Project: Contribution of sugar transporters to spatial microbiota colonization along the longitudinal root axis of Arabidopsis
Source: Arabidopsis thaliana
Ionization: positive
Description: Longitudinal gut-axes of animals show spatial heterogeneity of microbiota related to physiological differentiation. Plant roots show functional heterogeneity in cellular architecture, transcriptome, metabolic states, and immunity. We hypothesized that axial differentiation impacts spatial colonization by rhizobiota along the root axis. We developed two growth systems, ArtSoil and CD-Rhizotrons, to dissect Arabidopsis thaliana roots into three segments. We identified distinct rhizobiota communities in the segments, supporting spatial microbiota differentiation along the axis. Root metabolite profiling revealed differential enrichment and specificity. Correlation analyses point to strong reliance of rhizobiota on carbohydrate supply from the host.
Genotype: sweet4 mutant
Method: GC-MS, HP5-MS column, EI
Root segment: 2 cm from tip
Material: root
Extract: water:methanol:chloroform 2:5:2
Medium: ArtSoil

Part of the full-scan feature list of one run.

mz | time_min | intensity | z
73.1 | 8.66 | 1.7e6 | 1
283.0 | 8.66 | 7.4e5 | 1
207.0 | 8.66 | 6.1e5 | 1
147.1 | 8.66 | 4.8e5 | 1
133.0 | 8.66 | 4.6e5 | 1
193.0 | 8.66 | 4.3e5 | 1
191.0 | 8.66 | 3.5e5 | 1
211.0 | 8.66 | 3.0e5 | 1
225.0 | 8.66 | 2.9e5 | 1
135.0 | 8.66 | 1.7e5 | 1
131.0 | 8.66 | 1.3e5 | -
189.0 | 8.66 | 1.0e5 | 1
151.0 | 8.66 | 9.4e4 | 1
269.0 | 8.66 | 9.2e4 | 1
227.0 | 8.66 | 9.0e4 | 1
221.1 | 8.66 | 8.3e4 | 1
115.0 | 8.66 | 6.7e4 | -
119.0 | 8.66 | 6.3e4 | -
181.0 | 8.66 | 5.9e4 | 1
177.0 | 8.66 | 4.9e4 | -
179.0 | 8.66 | 4.7e4 | 1
121.0 | 8.66 | 4.2e4 | 1
165.0 | 8.66 | 4.1e4 | 1
253.0 | 8.66 | 4.0e4 | 1
267.0 | 8.66 | 3.8e4 | 1
105.0 | 8.66 | 3.1e4 | -
132.1 | 8.66 | 2.6e4 | -
163.0 | 8.66 | 2.3e4 | 1
166.9 | 8.66 | 2.1e4 | 1
197.0 | 8.66 | 1.8e4 | 1
61.0 | 8.66 | 1.8e4 | 1
178.0 | 8.66 | 1.4e4 | -
239.0 | 8.66 | 1.4e4 | 1
145.0 | 8.66 | 1.3e4 | -
255.0 | 8.66 | 3.2e4 | 1
183.0 | 8.79 | 1.4e4 | -
180.0 | 8.83 | 1.5e4 | 1
158.1 | 8.87 | 3.7e4 | 1
142.1 | 8.91 | 1.5e4 | 1
174.1 | 9.02 | 7.8e4 | 1
